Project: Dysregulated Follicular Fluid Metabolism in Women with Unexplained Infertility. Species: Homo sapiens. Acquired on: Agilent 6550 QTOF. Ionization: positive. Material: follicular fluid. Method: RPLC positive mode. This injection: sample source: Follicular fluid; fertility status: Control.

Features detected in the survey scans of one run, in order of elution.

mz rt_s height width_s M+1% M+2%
114.0903 997 4.6e3 150 - -
478.3858 997 3.5e3 243 - -
612.5503 997 3.5e3 235 - -
242.2825 997 3.5e3 264 - -
586.5365 997 3.4e3 242 - -
558.2870 997 3.2e3 267 - -
205.0846 997 3.2e3 276 - -
416.3697 997 3.0e3 216 - -
546.4331 997 2.9e3 35 - -
195.1213 997 2.8e3 143 - -
158.0952 997 2.7e3 210 - -
209.1183 997 2.7e3 264 - -
448.2968 997 2.6e3 205 - -
646.3540 997 2.6e3 26 - -
230.2459 997 2.4e3 21 - -
532.4120 997 2.3e3 43 - -
315.1845 997 2.3e3 26 - -
518.3989 997 2.3e3 22 - -
327.2981 997 2.2e3 123 - -
474.2842 997 2.1e3 26 - -
308.2051 997 2.1e3 76 - -
472.4340 997 1.9e3 26 - -
233.1135 997 1.8e3 30 - -
252.1582 997 1.7e3 21 - -
369.3796 1003 8.1e3 144 25 -
326.3755 1003 7.7e3 240 - -
302.3031 1003 7.5e3 55 - -
356.2400 1003 7.3e3 39 23 -
246.2409 1003 7.1e3 26 - -
311.1832 1003 5.4e3 59 - -
289.1669 1003 5.4e3 85 - -
291.1639 1003 4.8e3 72 - -
355.3655 1003 4.7e3 30 - -
121.0379 1003 4.2e3 42 - -
290.2668 1003 4.1e3 76 - -
358.3281 1003 3.8e3 247 - -
296.1835 1003 3.4e3 31 - -
332.2164 1003 3.4e3 250 - -
381.3807 1003 3.0e3 17 - -
313.1889 1003 2.9e3 261 - -
303.3041 1003 2.8e3 97 - -
338.2291 1003 2.4e3 26 - -
504.3842 1003 2.2e3 17 - -
332.3286 1006 1.5e4 241 23 -
808.5772 1006 1.2e4 18 - -
834.5942 1006 7.5e3 18 - -
701.5561 1006 5.8e3 26 45 -
214.2515 1006 3.2e3 21 - -
355.2146 1006 3.0e3 27 - -
122.0958 1006 2.7e3 123 - -
585.2656 1006 2.5e3 23 - -
293.1704 1006 2.2e3 26 - -
268.1524 1006 1.4e3 35 - -
268.2614 1011 9.5e3 27 16 -
427.3862 1011 5.6e3 30 - -
296.2924 1011 5.6e3 27 - -
312.3598 1011 3.9e3 30 - -
340.3908 1011 3.9e3 64 - -
368.2763 1011 3.4e3 27 - -
324.3235 1011 3.3e3 17 - -
675.5381 1011 2.2e3 17 - -
370.2919 1011 2.2e3 22 - -
599.3864 1011 2.1e3 22 - -
390.2618 1011 2.0e3 34 - -
470.2357 1011 1.4e3 22 - -
399.3550 1015 1.1e4 27 25 -
546.3495 1015 9.4e3 26 32 -
485.3548 1015 6.4e3 40 30 -
314.2297 1015 4.9e3 40 - -
201.0417 1015 4.6e3 50 - -
480.3414 1015 4.0e3 22 - -
272.2563 1015 3.7e3 274 - -
113.0831 1015 3.5e3 31 - -
256.2983 1015 3.5e3 22 - -
510.3519 1015 3.4e3 22 - -
482.3561 1015 3.3e3 22 - -
508.3719 1015 3.0e3 22 - -
548.3631 1015 2.3e3 40 - -
478.3234 1015 2.2e3 22 - -
542.3183 1015 2.2e3 22 - -
570.3499 1015 2.0e3 17 - -
342.2615 1015 1.9e3 18 - -
288.2150 1015 1.9e3 31 - -
118.1220 1015 1.6e3 26 - -
149.0591 1015 1.4e3 31 - -
317.2479 1015 1.3e3 17 - -
302.1941 1015 1.2e3 26 - -
125.9854 1015 1.1e3 24 - -
295.1883 1015 1.0e3 31 - -
181.1210 1015 9.1e2 24 - -
494.3207 1020 7.4e3 22 28 -
568.3353 1020 7.2e3 26 32 -
518.3179 1020 6.8e3 22 27 -
468.3010 1020 4.6e3 49 - -
143.9981 1020 3.7e3 50 - -
112.9987 1020 3.3e3 53 - -
151.1109 1020 3.3e3 209 - -
704.2309 1020 3.1e3 17 - -
702.2330 1020 3.0e3 17 - -
228.2670 1020 2.4e3 22 - -
188.0343 1020 2.4e3 47 - -
384.7697 1020 2.0e3 13 - -
482.3203 1020 1.7e3 20 - -
173.0114 1020 1.7e3 39 - -
295.1607 1020 1.5e3 31 - -
128.1422 1020 1.5e3 27 - -
112.8947 1020 1.4e3 26 - -
115.0805 1020 1.4e3 24 - -
135.0798 1020 1.4e3 38 - -
139.0743 1020 1.4e3 27 - -
217.1035 1020 1.2e3 49 - -
153.0899 1020 1.1e3 26 - -
188.0901 1020 1.1e3 18 - -
512.3321 1020 1.1e3 17 - -
238.0998 1020 1.0e3 18 - -
175.1155 1020 1.0e3 28 - -
192.8438 1020 9.6e2 32 - -
160.1319 1020 9.6e2 18 - -
141.0899 1020 9.5e2 30 - -
469.3114 1020 9.5e2 17 - -
192.9270 1020 7.6e2 22 - -
362.6977 1020 7.6e2 32 - -
279.2289 1020 6.9e2 22 - -
184.0633 1024 1.1e4 16 - -
162.1118 1024 3.5e3 27 - -
127.0722 1024 2.1e3 44 - -
235.1673 1024 2.1e3 33 - -
137.0954 1024 1.8e3 49 - -
188.0684 1024 1.4e3 26 - -
117.0691 1024 1.3e3 34 - -
154.0491 1024 1.3e3 43 - -
130.0849 1024 1.1e3 20 - -
187.0625 1024 1.1e3 79 - -
247.1418 1024 1.0e3 29 - -
134.1154 1024 8.4e2 18 - -
160.0951 1024 7.6e2 20 - -
180.1037 1024 7.4e2 18 - -
123.0798 1029 3.9e3 82 - -
236.1477 1029 3.2e3 24 - -
177.0532 1029 1.9e3 37 - -
147.1151 1029 9.9e2 25 - -
133.9267 1029 9.8e2 80 - -
163.0735 1029 9.5e2 84 - -
360.7008 1029 9.3e2 22 - -
382.6911 1029 9.1e2 20 - -
364.7211 1029 7.6e2 23 - -
252.7988 1029 7.1e2 19 - -
365.1019 1029 6.6e2 18 - -
101.1054 1029 5.9e2 19 - -
494.5881 1029 5.0e2 13 - -
440.6494 1029 4.7e2 19 - -
138.0539 1031 3.1e3 25 - -
163.1211 1031 2.9e3 32 - -
179.1067 1031 2.1e3 48 - -
333.1016 1031 1.9e3 40 23 -
108.0562 1031 1.3e3 26 - -
250.8021 1031 1.0e3 28 - -
120.0819 1031 9.3e2 24 - -
368.7151 1031 9.3e2 23 - -
149.0952 1031 8.7e2 22 - -
190.9304 1031 8.2e2 31 - -
384.6891 1031 7.6e2 17 - -
164.9278 1031 7.2e2 24 - -
478.6135 1031 6.1e2 17 - -
174.1114 1031 6.1e2 17 - -
137.1314 1031 6.0e2 26 - -
476.6163 1031 5.6e2 17 - -
202.0442 1031 5.5e2 35 - -
163.1464 1031 4.4e2 13 - -
312.7709 1031 4.3e2 13 - -
159.1152 1031 4.3e2 18 - -
134.0684 1031 4.3e2 25 - -
386.6864 1031 3.8e2 12 - -
194.1166 1033 6.0e3 37 - -
308.7602 1033 1.5e3 35 - -
306.7630 1033 1.3e3 23 - -
366.7176 1033 1.2e3 31 - -
125.1057 1033 1.0e3 64 - -
195.1342 1033 9.8e2 23 - -
248.8049 1033 9.2e2 27 - -
132.8883 1033 9.2e2 35 - -
186.0646 1033 8.9e2 25 - -
244.1034 1033 7.8e2 28 - -
137.0684 1033 7.4e2 18 - -
124.0835 1033 7.0e2 45 - -
245.0769 1033 6.9e2 27 - -
289.9358 1033 6.8e2 16 - -
134.8858 1033 6.7e2 24 - -
173.0921 1033 6.3e2 30 - -
420.6566 1033 5.6e2 19 - -
480.6115 1033 5.0e2 16 - -
436.6286 1033 4.9e2 16 - -
103.0531 1033 4.6e2 11 - -
208.1332 1033 4.5e2 13 - -
129.1001 1035 1.6e4 48 - -
144.1007 1035 1.4e4 37 13 -
152.0562 1035 5.2e3 45 - -
111.0800 1035 3.9e3 26 - -
112.0990 1035 1.6e3 28 - -
150.9415 1035 1.4e3 92 - -
125.0589 1035 9.9e2 42 - -
190.8467 1035 9.9e2 32 - -
424.6757 1035 8.4e2 19 - -
132.0803 1035 7.7e2 18 - -
112.0829 1035 7.1e2 48 - -
254.8216 1035 6.9e2 19 - -
195.0618 1035 6.3e2 36 - -
132.9005 1035 5.7e2 28 - -
287.9394 1035 5.6e2 12 - -
422.6546 1035 4.2e2 9 - -
708.5065 1035 3.1e2 13 - -
370.3520 1038 9.5e2 41 - -
256.8184 1038 6.3e2 24 - -
370.7139 1038 6.3e2 13 - -
184.0267 1038 5.8e2 23 - -
192.0149 1038 5.0e2 18 - -
138.0914 1038 4.8e2 22 - -
198.8604 1038 4.6e2 12 - -
157.9735 1038 3.9e2 19 - -
127.9781 1038 3.8e2 13 - -
132.1012 1040 3.5e3 40 - -
147.0439 1040 1.1e3 26 - -
109.0643 1040 9.7e2 17 - -
310.7573 1040 9.5e2 23 - -
154.1290 1040 4.4e2 17 - -
144.0643 1040 4.1e2 12 - -
192.0286 1040 3.3e2 9 - -
182.0806 1040 3.1e2 17 - -
198.1225 1041 7.5e2 8 - -
106.0855 1041 5.0e2 9 - -
200.0925 1041 5.0e2 29 - -
119.1050 1042 1.7e3 121 - -
179.0223 1042 1.0e3 18 - -
148.0416 1042 5.6e2 16 - -
199.9755 1042 5.4e2 13 - -
233.0777 1042 4.5e2 10 - -
413.2629 1042 4.1e2 22 - -
268.1018 1042 3.8e2 7 - -
103.0369 1042 3.1e2 13 - -
135.0435 1043 1.9e3 62 - -
154.1319 1043 9.0e2 8 - -
123.0431 1043 6.6e2 18 - -
222.1113 1043 6.3e2 34 - -
126.0546 1043 5.6e2 25 - -
128.0699 1043 5.5e2 19 - -
118.0642 1043 5.4e2 22 - -
170.1264 1043 5.2e2 8 - -
150.0555 1043 4.1e2 18 - -
281.2450 1043 4.0e2 10 - -
221.0234 1043 4.0e2 9 - -
131.9290 1046 2.2e3 103 - -
143.0400 1046 8.3e2 31 - -
181.0109 1046 7.0e2 16 - -
145.9649 1046 5.7e2 53 - -
189.0681 1046 5.0e2 20 - -
166.0489 1046 4.1e2 10 - -
129.0674 1046 3.8e2 9 - -
237.1822 1046 3.0e2 10 - -
173.0584 1047 5.7e2 9 - -
192.9355 1047 5.5e2 46 - -
191.9678 1047 5.2e2 54 - -
241.0096 1047 4.7e2 22 - -
129.0540 1047 4.7e2 45 - -
219.1151 1047 4.0e2 18 - -
207.0595 1047 3.8e2 35 - -
183.0038 1047 3.2e2 11 - -
175.0171 1048 1.3e3 24 - -
147.0223 1048 1.0e3 30 - -
200.0039 1048 9.2e2 11 - -
128.9504 1048 6.0e2 65 - -
191.0831 1048 5.7e2 25 - -
250.9813 1048 5.3e2 37 - -
140.9629 1048 5.0e2 20 - -
142.0846 1048 4.1e2 9 - -
248.9377 1048 4.0e2 10 - -
122.0263 1048 4.0e2 11 - -
385.3444 1048 3.4e2 12 - -
170.9610 1048 3.3e2 10 - -
202.9321 1048 3.0e2 17 - -
110.0697 1050 1.8e3 81 - -
137.0396 1050 9.5e2 51 - -
147.0533 1050 8.6e2 17 - -
255.0461 1050 8.5e2 30 - -
221.0756 1050 5.7e2 35 - -
316.9686 1050 5.1e2 57 - -
158.9725 1051 3.6e3 99 - -
171.1116 1051 3.2e3 19 - -
160.0534 1051 1.7e3 34 - -
161.0574 1051 8.8e2 41 - -
206.9852 1051 8.0e2 83 - -
120.0535 1051 6.9e2 56 - -
133.9707 1051 5.2e2 18 - -
158.0186 1051 4.2e2 13 - -
326.9148 1051 3.7e2 12 - -
169.1220 1051 3.4e2 8 - -
146.9492 1051 2.8e2 11 - -
177.0689 1052 7.9e3 33 10 -
213.0152 1052 1.1e3 23 - -
193.0808 1052 1.0e3 23 - -
117.0486 1052 8.7e2 12 - -
146.0635 1052 8.3e2 18 - -
140.9857 1052 6.9e2 25 - -
149.9432 1052 6.4e2 74 - -
102.9475 1052 5.3e2 76 - -
270.9152 1052 4.6e2 27 - -
223.0919 1052 4.5e2 19 - -
128.9989 1052 4.2e2 18 - -
138.9629 1052 4.0e2 8 - -
328.9563 1052 3.6e2 9 - -
163.0346 1053 3.2e3 40 - -
195.0351 1053 1.2e3 28 - -
137.0668 1053 8.1e2 12 - -
258.0417 1053 6.2e2 32 - -
145.0739 1053 6.0e2 11 - -
165.0338 1053 5.5e2 14 - -
189.0349 1053 4.0e2 22 - -
352.3361 1053 4.0e2 19 - -
123.0184 1053 3.7e2 18 - -
119.0277 1054 7.3e3 34 - -
121.0240 1054 5.1e3 35 - -
162.0505 1054 2.5e3 26 - -
197.0302 1054 2.0e3 25 - -
180.0671 1054 1.8e3 41 - -
241.0470 1054 9.5e2 59 - -
287.0514 1054 8.2e2 29 - -
434.8552 1054 6.7e2 40 - -
102.0130 1054 5.1e2 36 - -
399.3623 1054 3.8e2 29 - -
215.0815 1054 3.5e2 12 - -
199.0003 1057 8.6e3 59 - -
197.0043 1057 4.7e3 37 - -
209.0749 1057 2.9e3 38 - -
101.0176 1057 1.6e3 33 - -
161.0377 1057 1.3e3 29 - -
112.0987 1057 1.2e3 10 - -
214.9705 1057 1.0e3 30 - -
155.9730 1057 4.2e2 16 - -
117.0214 1057 3.8e2 20 - -
129.1014 1059 1.2e4 10 9 -
257.0420 1059 3.3e3 44 - -
259.0565 1059 1.5e3 40 - -
276.9772 1059 1.1e3 57 - -
149.0615 1059 9.4e2 27 - -
172.0162 1059 9.3e2 40 - -
229.0105 1059 9.2e2 44 - -
211.0201 1059 7.9e2 33 - -
127.1221 1059 6.4e2 25 - -
239.0311 1059 6.2e2 22 - -
133.0434 1059 6.1e2 36 - -
136.9940 1059 5.8e2 40 - -
240.0269 1059 5.7e2 29 - -
138.9891 1059 5.5e2 35 - -
273.0115 1059 4.7e2 39 - -
274.9814 1059 4.6e2 29 - -
201.0707 1059 4.6e2 21 - -
490.7658 1059 3.5e2 16 - -
181.0610 1060 3.0e3 54 - -
141.9581 1060 1.3e3 95 - -
147.0441 1060 1.2e3 18 - -
221.1122 1060 8.9e2 33 - -
129.9705 1060 5.8e2 41 - -
172.9879 1060 5.7e2 69 - -
317.0101 1060 4.7e2 35 - -
280.9086 1060 3.9e2 20 - -
200.0007 1062 1.2e3 32 - -
125.0948 1062 6.6e2 19 - -
123.0428 1062 5.7e2 35 - -
258.9275 1062 4.3e2 50 - -
227.0151 1062 4.0e2 28 - -
232.0735 1062 3.5e2 7 - -
400.8569 1062 3.4e2 31 - -
315.0120 1063 1.6e3 52 - -
217.0122 1063 7.9e2 56 - -
199.0424 1063 7.2e2 29 - -
326.2920 1063 4.6e2 29 - -
144.0636 1063 4.6e2 6 - -
109.0504 1063 4.3e2 9 - -
164.0385 1063 4.0e2 26 - -
144.0417 1063 3.9e2 9 - -
258.9655 1063 3.6e2 13 - -
161.0107 1063 3.0e2 11 - -
148.9438 1064 4.0e3 102 - -
207.0794 1064 1.1e3 36 - -
452.8788 1064 6.0e2 33 - -
142.9809 1064 4.9e2 53 - -
201.1225 1064 4.4e2 17 - -
108.0554 1065 1.5e3 17 - -
376.8961 1065 1.2e3 42 - -
136.0389 1065 6.6e2 18 - -
156.9754 1065 6.2e2 35 - -
120.0309 1065 5.5e2 17 - -
159.9732 1065 4.9e2 20 - -
238.9913 1065 3.5e2 17 - -
114.9834 1066 1.6e3 94 - -
169.9889 1066 8.3e2 9 - -
210.0777 1066 5.4e2 30 - -
265.2505 1066 4.9e2 15 - -
202.9991 1066 4.7e2 12 - -
128.9615 1066 4.2e2 34 - -
378.8936 1066 3.4e2 13 - -
